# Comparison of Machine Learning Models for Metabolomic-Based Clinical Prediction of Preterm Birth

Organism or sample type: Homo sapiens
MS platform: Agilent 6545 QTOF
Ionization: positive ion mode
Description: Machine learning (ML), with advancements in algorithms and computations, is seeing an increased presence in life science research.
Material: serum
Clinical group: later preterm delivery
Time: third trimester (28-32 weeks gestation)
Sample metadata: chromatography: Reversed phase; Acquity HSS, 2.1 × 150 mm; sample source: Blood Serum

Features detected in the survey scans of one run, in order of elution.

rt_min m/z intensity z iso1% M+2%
4.93 725.353 6.6e2 - - -
4.93 639.387 6.5e2 - - -
4.93 243.120 4.3e3 - - -
4.93 337.169 3.2e3 2 29 -
4.93 371.163 2.5e3 2 33 -
4.93 318.195 2.1e3 2 28 -
4.93 383.195 8.3e2 - - -
4.93 673.339 7.3e2 - - -
4.94 326.709 1.8e3 2 34 -
4.94 635.383 1.2e3 - - -
4.94 348.163 1.2e3 2 34 -
4.94 572.361 9.0e2 2 77 -
4.94 199.131 7.6e2 - - -
4.94 865.006 5.8e2 - - -
4.95 435.219 9.2e2 - - -
4.95 178.087 9.1e2 - - -
4.95 627.894 7.3e2 - - -
4.95 238.144 6.9e2 - - -
4.96 490.321 4.2e3 1 17 -
4.96 109.065 3.4e3 - - -
4.96 169.086 2.8e3 - - -
4.96 288.033 1.4e3 - - -
4.96 183.102 1.2e3 - - -
4.96 124.534 8.7e2 - - -
4.96 265.104 1.4e3 - - -
4.96 121.089 1.2e3 - - -
4.96 140.596 9.8e2 - - -
4.96 920.539 7.0e2 2 91 -
4.97 566.330 6.2e2 - - -
4.97 359.166 7.1e2 - - -
4.97 628.395 6.3e2 - - -
4.97 976.072 5.9e2 1 65 -
4.98 465.266 2.0e3 1 24 -
4.98 705.413 1.7e3 - - -
4.98 332.144 7.3e2 - - -
4.99 641.298 2.7e3 1 23 -
4.99 650.382 1.2e3 1 31 -
4.99 275.126 5.9e2 - - -
5.00 179.064 2.2e3 - - -
5.00 196.095 1.0e3 - - -
5.00 976.573 7.0e2 1 47 -
5.00 207.099 2.1e3 - - -
5.00 271.115 1.7e3 - - -
5.00 281.099 1.1e3 - - -
5.00 814.483 8.4e2 1 64 -
5.01 760.945 1.4e3 2 106 -
5.01 336.176 1.3e3 2 28 -
5.01 344.690 2.4e3 2 37 -
5.01 666.389 2.3e3 1 34 14
5.01 175.073 1.3e3 - - -
5.01 705.913 1.2e3 2 52 -
5.01 693.326 7.9e2 - - -
5.01 355.150 7.2e2 - - -
5.02 213.110 9.1e2 - - -
5.02 358.158 8.9e2 2 35 -
5.02 683.427 5.8e2 1 50 -
5.02 109.101 3.5e3 - - -
5.02 359.182 2.1e3 2 34 -
5.02 816.481 1.7e3 2 84 -
5.02 340.208 1.6e3 2 40 -
5.02 372.225 9.0e2 - - -
5.02 873.016 8.5e2 2 64 -
5.02 761.948 7.9e2 - - -
5.03 357.235 2.0e3 2 36 -
5.03 348.722 2.0e3 2 36 -
5.03 105.033 1.5e3 - - -
5.03 361.182 1.3e3 - - -
5.03 219.063 7.6e2 - - -
5.03 679.408 6.1e2 - - -
5.03 393.176 1.6e3 2 37 -
5.03 370.176 8.9e2 - - -
5.03 805.484 6.5e2 2 55 -
5.04 153.091 2.9e3 1 11 -
5.04 171.101 1.5e3 - - -
5.05 165.090 1.7e3 - - -
5.05 188.128 1.1e3 - - -
5.05 257.099 1.7e3 - - -
5.05 155.070 1.2e3 - - -
5.05 125.541 8.8e2 - - -
5.05 114.092 8.3e2 - - -
5.06 872.013 1.4e3 - - -
5.06 215.127 1.4e3 - - -
5.06 802.479 7.1e2 - - -
5.07 247.094 2.0e3 1 19 -
5.07 823.486 5.8e2 - - -
5.07 199.094 3.1e3 - - -
5.07 872.516 1.6e3 - - -
5.07 219.099 1.5e3 1 17 -
5.07 925.550 5.8e2 - - -
5.08 539.303 4.7e3 1 19 -
5.08 927.548 1.6e3 2 88 -
5.08 534.347 1.4e3 1 30 -
5.08 386.274 8.8e2 - - -
5.08 984.083 8.2e2 2 64 -
5.08 149.552 6.7e2 - - -
5.08 263.087 6.2e2 - - -
5.08 509.292 1.2e3 - - -
5.08 354.157 1.2e3 2 44 -
5.08 201.112 6.5e2 - - -
5.08 803.479 5.8e2 - - -
